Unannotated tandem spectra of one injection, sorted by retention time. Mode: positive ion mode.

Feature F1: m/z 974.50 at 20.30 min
[488.3259,252] [668.0720,624] [669.0634,342] [696.3594,319] [951.8126,356]
[954.6791,459] [954.8009,374] [955.3381,318] [956.8208,247] [957.5393,267]
[958.6012,250] [959.5462,283] [959.5952,320] [960.1937,354] [961.5814,354]
[962.1158,248] [963.5475,268] [965.3162,320] [965.4940,392] [966.2495,304]
[966.3519,249] [966.6976,999] [967.7045,412] [969.5527,286] [970.4877,233]
[972.1291,428] [972.6223,431]

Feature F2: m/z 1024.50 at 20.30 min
[551.1979,205] [561.3177,206] [583.2868,183] [668.0856,198] [669.0787,253]
[947.5190,167] [1000.6414,483] [1001.5323,172] [1002.5441,999] [1003.1757,275]
[1003.4213,241] [1003.6110,552] [1004.9409,172] [1006.8200,241] [1007.5748,208]
[1007.7543,313] [1010.7018,312] [1011.7482,173] [1012.7233,363] [1013.1671,276]
[1013.7401,207] [1015.3720,173] [1016.6324,173] [1017.4025,208] [1017.5707,349]
[1019.6786,173] [1020.1386,173] [1020.5818,243]

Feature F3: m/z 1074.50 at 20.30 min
[668.0743,999] [669.0703,436] [1026.0685,409] [1027.0748,490] [1051.6313,392]
[1052.5552,466] [1054.7247,287] [1055.7037,653] [1058.1365,314] [1059.7628,572]
[1060.3596,312] [1061.6117,364] [1062.6071,497] [1062.7301,394] [1064.5632,473]
[1065.2545,313] [1065.6694,261] [1066.5178,394] [1066.7649,630] [1067.5789,522]
[1067.6353,578] [1068.7004,418] [1070.4000,314] [1070.6425,418] [1071.7059,366]
[1072.4524,261] [1072.4802,419] [1072.6791,366]

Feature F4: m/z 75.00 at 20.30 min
[51.0218,41] [53.0009,202] [53.0378,55] [55.0537,52] [56.0481,32]
[58.0286,39] [58.0643,47] [59.0480,999] [60.0464,85] [60.0793,55]
[61.0261,56] [69.0427,188] [70.0644,81] [72.0413,33] [72.0802,48]

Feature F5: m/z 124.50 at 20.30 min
[58.0654,629] [59.0497,773] [59.0730,231] [65.0401,554] [71.0571,101]
[72.0809,279] [73.0652,517] [77.0404,121] [79.0552,143] [81.0706,103]
[89.0624,131] [91.0549,304] [93.0656,159] [100.0753,124] [102.0527,119]
[103.0552,163] [105.0674,103] [106.0645,151] [107.0728,237] [108.0809,171]
[114.0921,108] [115.0577,198] [118.0887,999] [119.0901,111] [120.0844,100]
[121.0279,278] [121.0670,120] [122.0969,345]

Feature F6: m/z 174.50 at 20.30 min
[55.0540,111] [57.0704,89] [59.0496,90] [65.0390,86] [73.0645,195]
[77.0405,91] [81.0698,98] [93.0652,157] [102.0923,151] [107.0837,84]
[117.0649,93] [130.0630,93] [135.0462,219] [135.1006,171] [149.0245,461]
[150.0292,106] [152.1450,119] [156.0800,89] [158.1001,130] [158.1555,999]
[159.0911,104] [159.1586,112] [161.1007,113] [162.1138,207] [163.0406,149]
[163.1302,117] [170.0925,152] [172.1099,113]

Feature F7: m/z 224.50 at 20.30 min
[69.0691,93] [91.0542,164] [112.8942,90] [115.0533,104] [119.0855,114]
[121.0269,109] [129.0660,156] [133.0984,98] [141.0014,112] [145.1014,99]
[149.0227,999] [158.0273,134] [159.0639,235] [165.0676,90] [172.1097,93]
[177.0541,164] [185.1215,155] [193.1605,94] [197.1037,101] [201.1054,96]
[205.1568,673] [206.1606,126] [207.1620,174] [214.0901,92] [217.1051,150]
[219.1728,97] [220.1809,151] [222.1086,126]

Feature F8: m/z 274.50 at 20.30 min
[121.0281,39] [149.0219,999] [150.0253,114] [205.0846,76] [256.3007,35]
[270.2785,137] [271.2777,39]

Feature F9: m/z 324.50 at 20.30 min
[69.0683,179] [81.0684,187] [95.0833,168] [98.9822,219] [106.0851,249]
[111.1160,169] [112.8947,223] [147.0777,402] [151.1027,212] [199.1677,230]
[237.2256,205] [263.2350,440] [269.2463,424] [270.2457,172] [281.1389,200]
[281.2455,999] [282.2532,279] [283.2594,481] [291.2341,184] [301.1373,498]
[304.2956,459] [305.2993,200] [309.2380,320] [317.1146,562] [319.2984,262]
[320.2902,251] [321.2394,635] [322.2446,188]

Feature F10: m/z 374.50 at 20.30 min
[112.8947,179] [129.0528,150] [133.0891,157] [149.0238,999] [150.0292,121]
[163.0724,137] [167.0360,154] [195.1239,337] [199.9225,206] [266.9980,198]
[299.1700,185] [319.2714,195] [331.2644,155] [333.2837,225] [337.2652,123]
[349.2729,125] [350.2660,126] [355.0687,371] [356.2847,126] [357.0687,118]
[357.2788,221] [359.1880,187] [360.3609,230] [363.3146,205] [365.1470,146]
[366.2962,419] [368.3120,120] [371.1115,190]

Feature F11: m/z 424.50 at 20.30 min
[89.0577,247] [133.0869,521] [149.0234,306] [185.1191,303] [223.1613,215]
[239.1478,999] [279.2307,260] [357.2772,409] [375.2872,372] [377.3386,302]
[389.3285,290] [391.3191,473] [393.3073,309] [395.3201,253] [401.2720,329]
[401.3343,228] [403.3531,307] [405.3435,246] [407.3375,578] [408.3217,258]
[411.3236,254] [413.3466,616] [414.2681,232] [415.2676,328] [419.2601,228]
[419.3106,222] [421.3322,531] [422.3347,245]

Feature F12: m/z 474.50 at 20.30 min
[283.1755,644] [341.0157,310] [389.3408,364] [405.3422,253] [411.3276,347]
[415.3224,242] [421.3389,325] [429.0897,357] [429.3354,512] [431.3529,402]
[432.3536,272] [433.3398,240] [435.3453,231] [445.1217,613] [445.3374,231]
[446.1214,254] [447.3468,920] [448.3463,377] [449.3632,483] [450.3600,259]
[451.3634,420] [461.3193,266] [463.3431,503] [465.3582,999] [466.3525,288]
[467.3728,322] [468.3897,862] [469.3956,327]

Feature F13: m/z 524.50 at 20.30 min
[104.1068,137] [133.0861,141] [184.0732,244] [281.0528,422] [282.0546,181]
[327.2026,237] [475.4161,142] [501.3033,292] [502.3018,120] [503.1109,114]
[503.3152,999] [504.3199,357] [505.3321,600] [506.3340,263] [507.3623,569]
[508.3749,520] [509.3816,244] [510.3935,969] [511.3969,423] [512.4167,487]
[513.3606,110] [513.4197,125] [517.3641,306] [519.1478,155] [519.3126,247]
[520.3250,118] [521.3282,367] [521.4073,180]

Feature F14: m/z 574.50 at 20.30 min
[133.0872,257] [147.0805,330] [279.2349,550] [371.2349,362] [403.1473,618]
[521.4274,269] [550.3863,228] [550.6382,471] [551.3910,299] [551.6415,348]
[553.4143,293] [556.4459,813] [557.3809,242] [557.4492,538] [558.4597,247]
[559.4756,999] [560.4716,511] [561.3297,352] [561.4114,396] [561.4866,377]
[562.3259,210] [563.3383,317] [567.3455,445] [569.3318,253] [569.4333,348]
[570.4485,321] [571.3395,377] [571.4404,217]

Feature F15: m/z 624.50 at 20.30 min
[355.0710,589] [356.0721,220] [441.1004,218] [575.2526,209] [591.4647,197]
[600.4664,355] [601.3830,168] [601.4754,216] [603.4333,255] [604.4391,161]
[605.4288,299] [607.4264,253] [609.4686,399] [610.1854,999] [611.1835,554]
[611.4460,218] [612.1882,471] [613.2023,465] [613.4197,196] [614.4780,260]
[615.4396,618] [616.4521,350] [617.4510,690] [619.3934,193] [619.4722,490]
[620.4548,305] [621.4015,462] [622.4133,220]

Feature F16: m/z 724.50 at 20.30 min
[184.0732,257] [516.0527,107] [628.4972,124] [654.4237,110] [668.0706,999]
[669.0688,452] [670.0847,130] [701.5616,205] [702.5389,283] [703.5731,123]
[704.4149,112] [706.0257,334] [707.0322,213] [707.4997,98] [708.4862,153]
[709.4426,572] [710.4556,288] [711.4797,394] [712.4858,165] [713.4996,486]
[714.5041,282] [715.4882,135] [716.5380,185] [717.5625,126] [718.5357,121]
[719.4778,140] [721.5697,97] [722.5158,152]

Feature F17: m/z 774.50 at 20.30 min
[184.0727,580] [307.2633,356] [669.0966,312] [672.5331,358] [713.5180,311]
[728.0171,582] [751.4691,415] [752.4890,332] [753.4787,999] [754.4949,381]
[757.3832,310] [757.5358,333] [758.2219,941] [758.5665,489] [759.2217,929]
[759.3410,309] [759.5556,798] [760.0036,427] [760.2355,811] [760.5917,649]
[761.2145,336] [761.4146,310] [761.5742,561] [762.5759,418] [766.5405,610]
[767.5085,692] [769.4629,480] [769.5306,324]

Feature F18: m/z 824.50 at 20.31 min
[184.0754,244] [307.2653,269] [550.5225,451] [713.5132,363] [721.6329,282]
[760.5768,400] [800.5616,246] [801.4916,445] [801.5972,408] [802.5986,472]
[803.5948,999] [804.0531,248] [804.5587,536] [805.0011,271] [809.5179,272]
[810.5427,673] [811.3688,375] [811.5507,662] [812.5358,763] [813.4923,273]
[814.4592,250] [814.5643,526] [815.6464,649] [817.5551,337] [818.6075,490]
[818.6854,263] [820.6268,299] [821.5933,590]

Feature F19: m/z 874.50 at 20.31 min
[599.5042,999] [600.5040,432] [623.5114,319] [628.5486,269] [656.5024,342]
[668.0831,235] [781.5461,225] [850.5389,281] [851.2653,279] [852.5595,310]
[853.4409,343] [855.4121,530] [855.5590,515] [856.5488,436] [856.6354,565]
[857.4240,250] [859.5010,282] [862.4764,236] [862.6249,314] [863.5166,268]
[865.4843,281] [865.6063,282] [866.5251,282] [867.5645,220] [869.5559,553]
[870.5789,348] [871.4524,237] [872.5652,504]

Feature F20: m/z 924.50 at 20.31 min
[627.5387,831] [628.5465,554] [812.3141,351] [900.5109,392] [901.5809,436]
[905.4828,436] [906.2503,999] [906.6870,916] [907.2866,539] [907.6564,685]
[909.0267,496] [909.2859,518] [910.2643,375] [911.5686,416] [911.6381,414]
[912.5025,335] [912.6132,623] [913.6427,604] [914.5309,416] [914.8333,373]
[915.5921,498] [916.4034,373] [918.4847,332] [920.5231,333] [921.2087,374]
[921.5425,333] [922.0062,335] [922.6523,587]

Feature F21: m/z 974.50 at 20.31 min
[542.5162,393] [625.1769,354] [668.0692,898] [669.0826,624] [670.0989,391]
[694.4073,373] [731.3198,384] [768.3370,441] [951.5850,545] [951.9974,491]
[952.5941,548] [956.0279,383] [956.5862,824] [957.2596,687] [958.4763,633]
[959.6151,469] [962.5451,415] [963.4734,688] [964.6093,664] [965.4926,634]
[966.7054,883] [968.4955,499] [969.5122,440] [969.7001,385] [970.6451,332]
[971.6370,552] [972.1230,359] [972.5847,999]

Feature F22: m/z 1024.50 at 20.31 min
[320.7188,353] [668.0775,531] [669.0737,283] [974.1142,443] [1000.6100,549]
[1004.3008,298] [1005.5543,347] [1007.5005,298] [1008.7369,300] [1009.7036,597]
[1009.7975,503] [1010.5806,199] [1010.7316,895] [1011.5993,476] [1011.7332,250]
[1012.4221,199] [1014.0494,199] [1014.5914,299] [1015.5829,454] [1016.3262,349]
[1016.6234,399] [1017.5062,377] [1018.5859,300] [1018.6777,200] [1019.6027,999]
[1019.8708,453] [1021.5876,553] [1022.0701,200]

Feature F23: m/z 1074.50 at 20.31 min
[551.2057,293] [591.3157,354] [668.0781,783] [669.0850,999] [958.1362,579]
[1026.0923,400] [1027.0792,802] [1050.6566,509] [1053.5884,337] [1053.6433,337]
[1054.7529,338] [1056.7025,409] [1060.6227,271] [1061.5795,271] [1062.6230,273]
[1065.5680,339] [1066.4287,647] [1066.8314,339] [1067.4220,271] [1067.5151,475]
[1067.6580,719] [1068.2341,611] [1068.6127,272] [1068.8435,340] [1069.6377,444]
[1070.4561,411] [1070.6365,685] [1071.8097,272]

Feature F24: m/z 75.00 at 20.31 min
[53.0020,143] [53.0384,75] [58.0319,38] [59.0491,999] [60.0494,46]
[60.0798,55] [61.0286,60] [69.0441,164] [70.0640,67] [72.0420,31]
[73.0644,55]

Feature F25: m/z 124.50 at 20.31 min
[55.0549,176] [58.0660,463] [59.0498,774] [59.0730,166] [60.0522,98]
[65.0392,555] [72.0815,195] [73.0667,286] [77.0391,181] [79.0519,104]
[81.0708,101] [91.0541,224] [92.0514,90] [93.0581,208] [100.0769,108]
[103.0554,95] [104.0604,100] [106.0662,164] [107.0789,160] [108.0816,253]
[109.0099,146] [109.0794,180] [114.0948,95] [117.0918,91] [118.0875,999]
[119.0893,144] [121.0290,455] [122.0963,254]

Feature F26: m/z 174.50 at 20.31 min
[57.0685,113] [59.0475,127] [73.0631,251] [80.0513,117] [91.0541,163]
[93.0633,168] [102.0877,130] [105.0683,186] [115.0535,117] [121.0287,121]
[132.0780,108] [133.0644,158] [135.0432,181] [135.0990,266] [149.0204,562]
[149.1196,109] [150.0289,172] [151.1111,105] [156.0808,171] [157.0876,119]
[158.0938,183] [158.1509,999] [159.1555,147] [162.1121,175] [163.0378,222]
[164.1418,109] [170.0976,174] [172.1137,116]

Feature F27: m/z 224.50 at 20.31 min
[67.0532,108] [77.0368,118] [91.0528,95] [93.0681,107] [95.0838,103]
[112.8935,98] [119.0845,95] [121.0255,153] [133.0967,201] [135.1139,145]
[137.0935,105] [143.0775,107] [145.1019,193] [147.1166,99] [149.0214,912]
[151.1044,104] [158.0236,110] [159.0643,217] [163.0344,93] [165.0708,96]
[177.0510,103] [177.1252,179] [205.1570,999] [206.1616,208] [207.1602,176]
[217.1029,260] [219.1743,178] [220.1788,384]

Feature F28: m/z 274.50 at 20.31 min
[57.0687,34] [121.0284,32] [149.0233,999] [150.0269,103] [205.0840,76]
[237.2203,32] [256.2993,57] [269.2487,38] [270.2794,173] [271.2810,41]

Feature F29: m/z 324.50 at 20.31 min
[95.0861,205] [98.9847,250] [106.0856,364] [112.8963,239] [133.0980,186]
[147.0818,504] [151.0936,349] [199.1718,213] [219.2123,223] [237.2235,304]
[245.2238,314] [263.2366,352] [269.2498,473] [281.2477,999] [282.2546,245]
[283.2632,404] [293.2476,191] [299.2563,216] [301.1428,479] [304.3004,332]
[307.2428,201] [309.2402,491] [311.2511,232] [317.1186,480] [319.2917,206]
[320.2939,247] [321.2418,787] [322.2436,189]

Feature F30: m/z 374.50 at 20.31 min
[112.8947,136] [129.0555,179] [133.0868,153] [149.0249,999] [163.0776,186]
[167.0339,185] [195.1254,445] [199.9252,146] [261.1349,111] [266.9974,113]
[277.2215,114] [299.1660,136] [331.2662,134] [333.2830,301] [334.2899,144]
[337.2756,149] [345.2808,137] [347.2901,137] [351.2060,153] [355.0839,250]
[357.2863,205] [358.2858,121] [360.3657,117] [361.1765,121] [363.3108,267]
[366.2951,254] [371.2393,133] [371.3193,114]

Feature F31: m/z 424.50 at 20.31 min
[133.0877,385] [239.1508,999] [279.2357,193] [333.2762,248] [345.2776,184]
[355.2724,249] [359.2889,184] [363.3209,279] [373.2906,212] [375.2984,329]
[376.2993,193] [377.3390,221] [385.3152,287] [387.3141,187] [389.3394,302]
[391.3203,393] [397.3063,222] [401.2792,317] [403.3304,631] [405.3353,229]
[407.3355,411] [409.2802,280] [409.3310,184] [413.3399,332] [415.2835,249]
[419.3213,190] [421.3332,470] [422.3326,178]

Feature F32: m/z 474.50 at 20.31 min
[133.0878,338] [283.1777,791] [341.0219,441] [389.3420,355] [403.3368,329]
[405.3404,289] [411.3267,335] [413.3379,212] [421.3365,318] [427.3220,235]
[429.0905,371] [429.3377,679] [431.3516,400] [445.1253,400] [445.3268,329]
[447.3480,894] [448.3479,350] [449.3604,448] [450.3597,208] [451.2897,217]
[451.3558,382] [459.3070,260] [461.3240,397] [463.3378,664] [465.3563,999]
[466.3429,541] [467.3716,539] [468.3923,749]

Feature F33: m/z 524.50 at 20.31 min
[104.1070,126] [133.0858,118] [184.0713,263] [281.0516,471] [282.0517,120]
[327.2000,290] [415.0363,120] [501.3003,405] [503.1035,174] [503.3157,999]
[504.3170,380] [505.3288,577] [506.3422,324] [507.3601,450] [508.3730,524]
[509.3787,217] [510.3912,884] [511.3994,376] [512.4146,494] [513.4122,162]
[515.3776,126] [517.3708,155] [519.3098,199] [519.3998,156] [520.3444,193]
[521.3223,252] [521.4085,138] [522.3472,204]

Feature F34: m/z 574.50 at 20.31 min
[133.0867,182] [147.0797,298] [279.2335,502] [371.2321,212] [403.1481,707]
[541.4524,171] [550.3918,170] [550.6265,445] [551.3856,318] [551.6348,242]
[552.3870,220] [553.4072,318] [556.4440,698] [557.4414,638] [558.4601,184]
[559.4729,999] [560.4775,504] [561.3106,181] [561.4171,188] [561.4848,353]
[562.3298,168] [563.3342,226] [563.4112,200] [567.3387,199] [569.4310,345]
[570.4472,318] [571.3439,451] [572.3505,199]

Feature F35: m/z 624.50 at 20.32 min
[221.0822,181] [355.0692,659] [356.0686,253] [357.0699,164] [441.1014,224]
[591.4608,157] [600.4658,330] [601.4644,343] [603.4048,191] [605.3902,545]
[606.4564,203] [607.4371,274] [609.4532,262] [610.1787,999] [611.1874,664]
[611.3724,245] [612.1825,522] [613.2045,470] [613.4305,163] [614.4727,248]
[615.4454,855] [616.4376,435] [617.4517,343] [618.4490,240] [619.4055,158]
[619.4738,456] [621.3943,444] [622.4165,203]

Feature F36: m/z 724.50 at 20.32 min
[184.0747,425] [516.0539,173] [654.4362,181] [668.0783,999] [669.0742,682]
[670.0981,134] [690.0715,126] [701.4167,154] [701.5618,316] [702.5363,405]
[703.5561,286] [705.5406,262] [706.0317,467] [707.0457,226] [708.4723,222]
[709.4469,678] [710.4626,264] [711.3492,118] [711.4899,531] [712.4993,254]
[713.4998,844] [714.4446,120] [714.5038,242] [715.4952,258] [716.5350,240]
[717.5488,149] [721.4924,153] [722.5099,194]

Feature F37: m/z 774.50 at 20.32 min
[133.0850,187] [184.0727,353] [281.0542,203] [672.5198,375] [712.0252,223]
[753.4769,436] [754.4655,246] [755.4580,222] [756.4615,230] [757.4639,350]
[758.2109,342] [758.5625,454] [759.2266,430] [759.3527,254] [759.5441,327]
[760.2260,319] [760.5604,999] [761.5670,295] [762.5505,375] [766.5162,208]
[767.5217,617] [768.3712,200] [768.4837,192] [768.5289,192] [769.3546,255]
[770.4899,321] [771.4401,201] [772.5104,200]

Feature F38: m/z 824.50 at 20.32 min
[184.0743,710] [566.5228,395] [577.5138,427] [713.5010,372] [716.5555,492]
[760.5702,370] [789.5134,462] [802.5746,361] [803.5975,397] [804.0428,740]
[804.5374,487] [804.6142,579] [805.4935,542] [805.5986,380] [809.5361,540]
[810.5690,454] [811.4232,653] [811.5276,999] [812.3700,419] [814.5295,399]
[815.6086,983] [815.6755,639] [816.5858,418] [816.6491,437] [817.4923,363]
[817.6005,564] [818.5884,510] [820.6093,784]

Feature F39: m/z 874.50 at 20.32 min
[599.5196,925] [600.5067,656] [601.4964,404] [603.5256,929] [618.4568,409]
[627.5438,783] [628.5409,624] [797.5293,465] [852.5131,778] [853.6021,428]
[855.5753,675] [856.5305,672] [858.5383,889] [859.3900,429] [859.6166,483]
[860.5827,701] [860.9213,429] [861.5823,999] [863.2309,538] [863.6320,967]
[864.5054,918] [865.4557,592] [867.5108,487] [867.5656,434] [869.5225,489]
[869.5774,406] [870.5580,409] [871.5493,541]

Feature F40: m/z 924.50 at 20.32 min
[627.5338,636] [628.5352,410] [668.0615,500] [798.3431,305] [810.2863,342]
[866.2458,353] [872.2480,461] [891.6546,396] [902.5868,325] [903.5485,525]
[904.4944,652] [904.6440,327] [905.5665,999] [906.5811,398] [906.6663,913]
[907.6632,565] [909.2569,363] [909.5650,526] [910.5136,713] [911.0010,507]
[912.3914,457] [914.5415,310] [917.5086,364] [918.4329,291] [921.5401,367]
[922.0272,331] [922.6576,587] [922.9998,474]

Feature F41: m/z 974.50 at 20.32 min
[559.2985,315] [668.0730,999] [669.0778,823] [694.3932,351] [951.4760,362]
[951.6116,440] [951.7988,390] [952.1451,360] [952.2485,389] [953.6636,311]
[954.7048,566] [955.6169,312] [956.1496,464] [956.6401,468] [957.6250,338]
[958.5791,648] [959.7639,312] [960.5967,465] [961.5941,413] [961.6636,364]
[963.4738,492] [964.5942,673] [965.5325,417] [966.3262,414] [966.5940,624]
[968.5196,834] [969.5114,415] [972.6439,782]

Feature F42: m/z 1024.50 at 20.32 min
[548.4073,269] [551.2173,347] [561.2974,234] [668.0903,491] [669.1025,425]
[670.0683,298] [711.4787,219] [712.4961,307] [1001.2203,392] [1001.6549,471]
[1002.6008,315] [1003.8393,729] [1005.9344,625] [1008.6102,313] [1009.6061,418]
[1010.7459,999] [1011.4422,470] [1011.6319,366] [1011.7462,578] [1011.9274,209]
[1012.5474,471] [1013.5182,261] [1015.6415,527] [1016.6498,262] [1017.7643,210]
[1022.4940,210] [1022.6032,368] [1022.9611,210]

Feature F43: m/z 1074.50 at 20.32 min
[615.3533,456] [668.0772,999] [669.0743,359] [670.0610,399] [1026.0859,643]
[1027.0884,442] [1050.7018,348] [1052.6282,451] [1053.4915,503] [1053.8674,249]
[1054.5073,199] [1055.3350,647] [1055.6093,846] [1055.8075,299] [1056.5979,349]
[1056.6689,301] [1057.6588,226] [1058.7004,404] [1060.4105,377] [1060.6957,200]
[1061.3580,377] [1062.7479,250] [1064.4014,300] [1064.6271,250] [1067.6659,350]
[1068.7135,629] [1069.6631,907] [1072.7155,251]

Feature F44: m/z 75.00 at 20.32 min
[53.0010,96] [53.0382,60] [59.0493,999] [60.0502,78] [60.0806,73]
[61.0272,71] [65.0376,45] [69.0447,196] [70.0650,58] [72.0819,35]

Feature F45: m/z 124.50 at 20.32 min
[55.0540,162] [58.0653,520] [59.0488,599] [59.0723,194] [65.0386,440]
[72.0809,264] [73.0643,350] [77.0392,185] [79.0550,122] [81.0688,171]
[89.0576,104] [91.0523,179] [92.0527,95] [93.0562,243] [95.0574,86]
[100.0754,142] [103.0527,85] [107.0717,130] [108.0801,230] [109.0102,88]
[109.0803,80] [114.0912,159] [117.0712,96] [118.0849,999] [119.0878,109]
[121.0275,252] [121.0880,240] [122.0960,89]

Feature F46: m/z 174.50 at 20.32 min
[57.0690,134] [59.0481,109] [69.0692,99] [73.0638,172] [77.0379,118]
[79.0525,84] [91.0545,121] [102.0907,180] [105.0688,130] [107.0483,92]
[112.8944,105] [119.0811,83] [121.0308,103] [129.0680,86] [130.0635,98]
[131.0878,98] [133.0657,129] [135.0425,224] [135.1033,230] [149.0226,657]
[149.1196,100] [150.0255,112] [158.0986,163] [158.1521,999] [159.1590,125]
[162.1131,149] [163.0378,166] [163.1214,117]

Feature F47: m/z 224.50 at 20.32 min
[55.0533,99] [67.0529,87] [73.0630,84] [77.0381,96] [81.0687,88]
[95.0852,82] [112.8947,89] [119.0846,94] [121.0271,102] [121.0985,95]
[129.0693,114] [140.9984,112] [145.0997,176] [149.0229,796] [150.0263,103]
[158.0263,121] [159.0655,165] [159.1135,86] [177.1285,136] [203.1378,152]
[205.1591,999] [206.1656,237] [207.1683,188] [217.1087,118] [219.1746,104]
[220.1850,367] [221.1870,101] [222.1142,111]

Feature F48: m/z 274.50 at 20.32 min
[57.0699,42] [121.0299,36] [149.0244,999] [150.0271,100] [205.0857,62]
[256.3009,41] [270.2794,127]

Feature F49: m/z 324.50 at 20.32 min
[59.0509,196] [81.0685,248] [95.0844,279] [106.0856,381] [107.0844,293]
[112.8964,285] [147.0797,407] [151.1051,313] [199.1640,216] [237.2186,187]
[245.2266,246] [263.2353,238] [269.2457,383] [270.2478,188] [281.2446,999]
[282.2539,299] [283.2647,275] [299.2551,512] [301.1388,709] [304.3000,528]
[307.2447,256] [309.2353,379] [314.3451,198] [315.2414,234] [317.1134,681]
[319.2890,230] [321.2386,879] [322.2365,200]

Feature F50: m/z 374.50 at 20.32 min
[59.0588,126] [89.0592,133] [112.8956,126] [129.0542,176] [133.0860,189]
[147.0745,159] [149.0231,999] [150.0262,135] [163.0748,224] [167.0339,140]
[171.1223,122] [195.1203,512] [227.1306,127] [299.1676,142] [333.2836,210]
[341.0945,186] [351.2312,123] [357.2378,159] [357.2894,200] [361.2811,156]
[363.3122,385] [364.3166,165] [365.2787,125] [366.3028,224] [367.2172,125]
[367.3127,170] [368.3223,148] [371.3170,149]

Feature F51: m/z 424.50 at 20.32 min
[133.0874,352] [149.0245,173] [185.1172,193] [239.1482,999] [279.2304,191]
[345.2751,176] [347.2958,187] [357.2807,249] [385.3175,168] [387.3230,264]
[389.3437,218] [391.3209,392] [401.2682,319] [401.3220,218] [403.2943,160]
[403.3542,191] [405.3378,164] [407.3382,459] [408.3353,235] [409.3281,204]
[410.3113,231] [411.3224,212] [413.2666,237] [413.3409,221] [414.3480,170]
[415.2946,507] [421.3364,382] [422.3425,191]

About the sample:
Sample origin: Homo sapiens
Instrument: TripleTOF 5600+
Study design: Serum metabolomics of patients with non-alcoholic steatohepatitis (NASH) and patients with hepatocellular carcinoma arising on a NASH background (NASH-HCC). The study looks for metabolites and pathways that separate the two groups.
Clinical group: NASH with hepatocellular carcinoma
Material: serum
Method: SWATH positive mode
Project: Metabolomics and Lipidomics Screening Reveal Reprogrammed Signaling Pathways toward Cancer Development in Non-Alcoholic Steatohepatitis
